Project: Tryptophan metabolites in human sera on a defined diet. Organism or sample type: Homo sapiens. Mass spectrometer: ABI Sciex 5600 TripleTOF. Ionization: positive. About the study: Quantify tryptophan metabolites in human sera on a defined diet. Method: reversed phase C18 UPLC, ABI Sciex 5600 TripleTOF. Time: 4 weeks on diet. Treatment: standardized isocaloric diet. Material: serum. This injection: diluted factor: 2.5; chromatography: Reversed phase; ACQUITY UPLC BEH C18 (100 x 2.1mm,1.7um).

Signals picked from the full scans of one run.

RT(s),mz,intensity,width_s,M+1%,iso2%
42,146.178,7.0e1,11,-,-
44,288.954,6.6e2,11,-,-
44,84.087,3.7e2,11,-,-
44,189.179,3.2e2,14,-,-
44,204.977,2.1e2,9,-,-
44,239.116,1.3e2,14,-,-
44,70.070,1.3e2,11,-,-
46,335.165,6.3e2,16,-,-
46,177.079,5.4e2,14,-,-
46,110.080,4.5e2,9,-,-
46,136.061,4.0e2,7,-,-
46,169.112,3.7e2,14,-,-
46,259.093,2.4e2,14,-,-
46,214.079,2.1e2,16,-,-
46,185.061,1.2e2,11,-,-
46,161.144,1.1e2,14,-,-
46,165.080,9.9e1,11,-,-
46,133.110,8.5e1,11,-,-
46,137.082,5.3e1,9,-,-
48,413.316,5.5e2,18,-,-
48,404.051,3.1e2,11,-,-
48,449.065,2.5e2,21,-,-
48,492.944,2.4e2,11,-,-
48,207.072,1.6e2,11,-,-
48,381.069,1.1e2,11,-,-
48,391.338,9.0e1,9,-,-
48,467.159,7.6e1,11,-,-
48,193.056,7.4e1,11,-,-
48,377.138,7.2e1,11,-,-
48,181.111,6.2e1,11,-,-
48,254.974,5.3e1,9,-,-
51,364.974,6.7e2,11,-,-
51,336.055,6.6e2,14,15,-
51,389.328,1.3e2,14,-,-
51,371.079,8.6e1,9,-,-
51,337.212,6.2e1,11,-,-
53,462.918,5.6e2,9,-,-
53,472.048,4.3e2,11,25,-
53,394.921,3.4e2,11,-,-
53,343.066,3.1e2,11,-,-
53,287.103,2.2e2,21,-,-
53,497.382,2.1e2,11,-,-
53,350.073,2.0e2,11,-,-
53,312.948,1.6e2,9,-,-
53,336.167,1.5e2,11,-,-
53,390.333,8.7e1,11,-,-
53,213.097,8.1e1,9,-,-
53,309.240,6.8e1,11,-,-
55,235.083,3.1e2,16,-,-
55,216.038,1.2e2,14,-,-
58,168.081,2.8e2,16,-,-
60,120.076,2.4e2,9,-,-
62,219.072,5.0e2,7,-,-
62,155.095,1.1e2,34,-,-
62,281.025,7.8e1,9,-,-
65,249.137,3.9e2,9,-,-
65,129.066,1.6e2,16,-,-
65,69.038,1.6e2,16,-,-
67,213.147,2.9e2,11,-,-
67,159.043,2.4e2,14,-,-
67,117.945,1.7e2,11,-,-
67,99.052,1.6e2,9,-,-
67,270.311,7.0e1,14,-,-
69,68.016,7.0e2,9,-,-
69,96.969,5.5e2,14,-,-
69,130.978,4.4e2,14,-,-
69,112.965,2.6e2,14,-,-
69,128.082,1.8e2,18,-,-
71,65.997,4.6e2,7,-,-
71,62.022,3.9e2,7,-,-
74,122.105,6.2e2,14,-,-
74,107.057,3.3e2,11,-,-
74,142.100,2.3e2,14,-,-
74,149.058,2.1e2,9,-,-
74,138.068,1.3e2,16,-,-
76,113.045,3.2e2,12,-,-
76,141.177,1.8e2,16,-,-
78,215.040,3.5e2,11,-,-
78,128.046,1.8e2,7,-,-
78,69.074,1.6e2,14,-,-
78,154.101,1.5e2,12,-,-
78,171.098,1.3e2,25,-,-
78,200.096,8.0e1,25,-,-
78,245.179,4.9e1,14,-,-
83,84.051,7.3e2,9,6,-
85,291.104,6.9e2,18,-,-
85,256.995,3.5e2,11,-,-
85,307.079,3.3e2,14,-,-
85,154.099,3.1e2,9,-,-
85,253.145,2.9e2,9,-,-
85,203.074,2.3e2,11,-,-
85,372.144,2.2e2,18,-,-
85,223.088,1.6e2,21,-,-
85,258.994,1.5e2,9,-,-
85,271.293,1.4e2,16,-,-
85,172.115,1.4e2,11,-,-
85,193.142,1.3e2,14,-,-
85,131.703,1.3e2,11,-,-
85,163.129,1.2e2,30,-,-
85,155.122,1.1e2,11,-,-
